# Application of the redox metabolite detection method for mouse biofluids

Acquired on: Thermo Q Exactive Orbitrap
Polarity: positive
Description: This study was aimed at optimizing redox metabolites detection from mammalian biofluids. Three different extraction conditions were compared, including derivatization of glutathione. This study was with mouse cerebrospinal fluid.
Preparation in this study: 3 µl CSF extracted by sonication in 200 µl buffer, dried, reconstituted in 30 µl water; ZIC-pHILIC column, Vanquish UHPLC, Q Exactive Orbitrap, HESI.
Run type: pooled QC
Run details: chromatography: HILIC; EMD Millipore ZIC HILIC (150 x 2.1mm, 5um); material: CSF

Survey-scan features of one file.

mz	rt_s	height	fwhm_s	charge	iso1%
553.813	1176	5.6e4	38	-	-
773.755	1176	4.2e4	39	-	-
817.718	1176	3.4e4	27	-	-
508.826	1176	2.1e4	15	-	-
762.765	1178	5.1e4	36	-	-
784.743	1178	4.4e4	35	-	-
763.750	1178	4.0e4	47	-	-
921.709	1178	3.0e4	15	-	-
857.734	1178	2.6e4	15	-	-
901.698	1178	2.5e4	26	-	-
941.718	1178	2.4e4	9	-	-
274.894	1178	2.1e4	38	-	-
877.746	1179	4.8e4	36	-	-
752.761	1179	3.9e4	42	-	-
98.984	1179	3.6e4	66	-	-
890.708	1179	3.6e4	32	-	-
884.791	1179	3.3e4	44	-	-
668.779	1179	3.2e4	8	-	-
128.914	1179	2.9e4	48	-	-
516.815	1179	2.0e4	27	-	-
835.756	1181	5.7e4	42	-	-
685.828	1181	4.9e4	44	-	-
466.856	1181	4.8e4	39	-	-
590.806	1181	4.6e4	51	-	-
393.863	1181	4.1e4	33	-	-
919.736	1181	3.1e4	38	-	-
834.284	1181	2.8e4	27	-	-
166.975	1181	2.6e4	29	-	-
730.292	1181	2.4e4	14	-	-
96.081	1181	2.1e4	18	-	-
866.755	1182	5.4e4	39	-	-
908.746	1182	4.6e4	30	-	-
888.738	1182	4.2e4	38	-	-
674.836	1182	4.1e4	39	-	-
464.856	1182	3.7e4	47	-	-
785.732	1182	3.4e4	32	-	-
572.804	1182	3.2e4	33	-	-
657.776	1182	3.1e4	27	-	-
657.302	1182	2.8e4	17	-	-
554.813	1182	2.7e4	26	-	-
191.128	1182	2.2e4	18	-	-
116.071	1182	2.2e4	21	-	-
477.846	1184	5.0e4	20	-	-
866.722	1184	4.9e4	48	-	-
822.740	1184	3.5e4	42	-	-
212.936	1184	3.4e4	54	-	-
719.302	1184	3.4e4	24	-	-
358.918	1184	2.6e4	12	-	-
137.025	1184	2.1e4	17	-	-
593.329	1184	1.7e4	15	-	-
795.736	1186	4.0e4	36	-	-
145.122	1186	2.9e4	18	-	-
572.820	1186	2.8e4	21	-	-
217.106	1186	2.7e4	35	-	-
887.265	1186	2.2e4	14	-	-
690.761	1187	5.1e4	26	-	-
910.722	1187	5.1e4	30	-	-
381.877	1187	5.0e4	48	-	-
753.745	1187	4.4e4	35	-	-
700.764	1187	4.3e4	44	-	-
731.755	1187	4.1e4	35	-	-
859.708	1187	4.1e4	26	-	-
899.728	1187	3.5e4	35	-	-
895.782	1187	3.2e4	23	-	-
816.732	1187	3.2e4	26	-	-
593.805	1187	2.6e4	23	-	-
814.276	1187	2.5e4	8	-	-
604.320	1187	2.3e4	15	-	-
227.200	1187	2.1e4	12	-	-
143.070	1187	1.7e4	30	-	-
601.846	1189	4.8e4	29	-	-
912.693	1189	3.9e4	44	-	-
846.745	1189	3.6e4	27	-	-
769.810	1190	5.3e4	39	-	-
811.801	1190	4.8e4	35	-	-
448.849	1190	3.8e4	45	-	-
950.737	1190	3.7e4	33	-	-
212.032	1190	3.5e4	39	-	-
382.878	1190	3.1e4	48	-	-
425.867	1190	2.7e4	38	-	-
399.250	1190	2.6e4	33	-	-
416.373	1190	2.5e4	29	-	-
823.293	1190	2.1e4	23	-	-
488.838	1192	5.3e4	35	-	-
897.756	1192	5.3e4	39	-	-
272.914	1192	3.2e4	69	-	-
869.711	1192	2.9e4	21	-	-
128.993	1192	2.9e4	23	-	-
559.854	1192	2.7e4	27	-	-
508.826	1192	2.2e4	12	-	-
225.184	1192	1.8e4	9	-	-
166.107	1193	1.7e4	17	-	-
696.770	1195	3.1e4	39	-	-
741.770	1195	2.4e4	6	-	-
633.783	1196	2.1e4	11	-	-
810.766	1196	1.8e4	12	-	-
312.907	1198	4.7e4	62	-	-
485.828	1198	2.8e4	18	-	-
549.802	1199	3.6e4	27	-	-
251.046	1199	1.8e4	54	-	-
758.720	1201	2.6e4	26	-	-
118.086	1201	2.4e4	21	-	-
798.711	1201	2.0e4	12	-	-
91.054	1201	1.6e4	45	-	-
692.748	1202	3.9e4	15	-	-
464.843	1202	3.5e4	21	-	-
496.819	1202	3.2e4	54	-	-
656.776	1202	2.7e4	11	-	-
217.179	1202	2.4e4	69	-	-
172.097	1202	2.3e4	9	-	-
348.877	1202	2.2e4	17	-	-
125.107	1202	1.5e4	26	-	-
454.842	1204	5.5e4	17	-	-
676.769	1204	2.6e4	14	-	-
534.811	1204	2.4e4	15	-	-
559.799	1204	2.3e4	8	-	-
144.102	1204	2.1e4	8	-	-
782.734	1204	2.0e4	12	-	-
684.793	1204	2.0e4	14	-	-
502.812	1205	5.0e4	20	-	-
568.783	1205	4.3e4	21	-	-
358.879	1205	4.0e4	18	-	-
480.821	1205	3.7e4	41	-	-
412.866	1205	3.6e4	17	-	-
398.872	1205	3.2e4	27	-	-
316.904	1205	2.4e4	17	-	-
280.923	1205	2.3e4	21	-	-
736.741	1205	2.3e4	15	-	-
500.818	1205	2.1e4	21	-	-
557.246	1205	1.8e4	18	-	-
332.900	1205	1.6e4	15	-	-
139.018	1207	4.4e4	8	-	-
346.894	1207	3.3e4	20	-	-
179.128	1207	2.4e4	36	-	-
448.349	1207	1.8e4	15	-	-
644.769	1207	1.6e4	9	-	-
240.930	1208	3.9e4	24	-	-
418.856	1208	2.5e4	18	-	-
262.912	1208	1.7e4	14	-	-
674.746	1208	1.6e4	11	-	-
306.902	1210	4.0e4	26	-	-
608.776	1210	2.6e4	9	-	-
137.025	1210	2.2e4	17	-	-
214.939	1210	1.8e4	21	-	-
212.164	1210	1.6e4	11	-	-
284.920	1211	5.0e4	20	-	-
390.830	1211	3.3e4	32	-	-
388.850	1211	3.0e4	24	-	-
268.901	1211	2.7e4	38	-	-
224.912	1213	3.0e4	36	-	-
366.868	1213	2.9e4	29	-	-
494.814	1213	2.9e4	17	-	-
428.842	1213	2.2e4	12	-	-
384.879	1213	2.0e4	26	-	-
174.112	1213	1.8e4	12	-	-
235.153	1213	1.7e4	38	-	-
465.144	1213	1.4e4	9	-	-
98.984	1214	3.1e4	17	-	-
430.823	1214	2.7e4	32	-	-
562.767	1214	2.6e4	14	-	-
202.933	1214	2.1e4	26	-	-
330.876	1214	2.1e4	18	-	-
200.951	1214	2.0e4	35	-	-
129.127	1214	1.9e4	23	-	-
280.911	1214	1.7e4	11	-	-
193.159	1214	1.6e4	17	-	-
145.931	1214	1.6e4	17	-	-
362.870	1216	2.4e4	11	-	-
686.199	1216	2.3e4	45	-	-
422.837	1216	1.8e4	23	-	-
112.076	1216	1.6e4	15	-	-
372.829	1217	4.1e4	29	-	-
478.793	1217	2.2e4	39	-	-
360.862	1217	1.6e4	11	-	-
190.050	1217	1.6e4	11	-	-
418.892	1217	1.5e4	15	-	-
175.131	1217	1.3e4	35	-	-
324.859	1219	5.4e4	38	-	-
196.938	1219	4.3e4	41	-	-
258.888	1219	2.4e4	23	-	-
416.373	1219	2.2e4	26	-	-
180.102	1219	2.2e4	17	-	-
302.902	1219	2.0e4	29	-	-
136.112	1219	1.9e4	17	-	-
112.039	1219	1.7e4	17	-	-
293.174	1219	1.2e4	20	-	-
251.164	1220	1.6e4	32	-	-
252.889	1220	1.5e4	29	-	-
308.279	1220	1.3e4	11	-	-
125.036	1222	2.4e4	38	-	-
156.149	1222	2.2e4	9	-	-
268.104	1222	1.9e4	17	-	-
434.830	1222	1.6e4	18	-	-
240.096	1223	1.5e4	18	-	-
155.081	1223	1.2e4	15	-	-
141.066	1225	1.5e4	17	-	-
179.091	1225	1.5e4	12	-	-
137.133	1225	1.3e4	15	-	-
394.847	1226	2.5e4	33	-	-
150.091	1226	2.0e4	17	-	-
500.869	1226	1.9e4	21	-	-
211.133	1226	1.2e4	15	-	-
166.097	1226	1.2e4	14	-	-
162.899	1228	5.7e4	30	-	-
412.821	1228	3.5e4	32	-	-
338.852	1228	3.2e4	29	-	-
94.930	1228	2.8e4	30	-	-
326.146	1228	1.7e4	24	-	-
404.824	1228	1.7e4	27	-	-
275.164	1228	1.6e4	11	-	-
297.082	1229	2.0e4	36	-	-
251.978	1229	1.8e4	14	-	-
194.877	1229	1.4e4	15	-	-
535.264	1229	1.3e4	12	-	-
154.123	1229	1.3e4	15	-	-
218.907	1229	1.2e4	23	-	-
156.945	1231	4.0e4	42	-	-
222.917	1231	3.4e4	36	-	-
388.803	1231	2.1e4	15	-	-
406.804	1231	1.6e4	29	-	-
234.869	1232	4.0e4	29	-	-
340.833	1232	2.6e4	33	-	-
456.812	1232	2.3e4	18	-	-
131.107	1232	2.1e4	41	-	-
129.127	1232	1.7e4	8	-	-
255.231	1232	1.6e4	26	-	-
268.863	1232	1.6e4	23	-	-
314.897	1232	1.6e4	17	-	-
166.046	1232	1.6e4	21	-	-
236.172	1232	1.5e4	15	-	-
170.154	1232	1.4e4	17	-	-
176.875	1234	3.9e4	23	-	-
282.839	1234	3.3e4	27	-	-
242.909	1234	1.9e4	27	-	-
328.873	1234	1.6e4	18	-	-
117.070	1234	1.5e4	17	-	-
322.831	1235	3.0e4	24	-	-
300.841	1235	2.8e4	36	-	-
454.813	1235	1.9e4	21	-	-
140.107	1235	1.9e4	30	-	-
140.997	1235	1.9e4	9	-	-
352.921	1235	1.9e4	14	-	-
153.131	1235	1.8e4	12	-	-
229.143	1235	1.6e4	17	-	-
256.904	1235	1.6e4	14	-	-
227.164	1235	1.4e4	18	-	-
374.865	1235	1.4e4	18	-	-
118.065	1235	1.4e4	12	-	-
398.818	1235	1.4e4	26	-	-
98.984	1237	3.7e4	24	-	-
173.081	1237	1.9e4	39	-	-
117.102	1238	2.3e4	41	-	-
150.128	1238	1.5e4	20	-	-
201.148	1238	1.3e4	14	-	-
416.830	1240	2.3e4	32	-	-
224.185	1240	2.0e4	18	-	-
127.050	1241	1.5e4	15	-	-
236.172	1241	1.2e4	8	-	-
416.373	1243	1.7e4	8	-	-
78.956	1244	5.6e4	36	-	-
107.085	1244	1.8e4	14	-	-
183.174	1244	1.7e4	23	-	-
367.911	1244	1.6e4	29	-	-
139.018	1246	5.3e4	11	-	-
200.164	1246	1.9e4	53	-	-
832.238	1246	1.6e4	23	-	-
557.245	1247	1.5e4	15	-	-
252.159	1247	1.5e4	14	-	-
108.044	1247	1.5e4	21	-	-
108.081	1249	1.5e4	15	-	-
277.957	1249	1.2e4	12	-	-
150.091	1250	1.6e4	17	-	-
340.267	1250	1.5e4	8	-	-
202.933	1250	1.4e4	12	-	-
172.116	1252	1.5e4	41	-	-
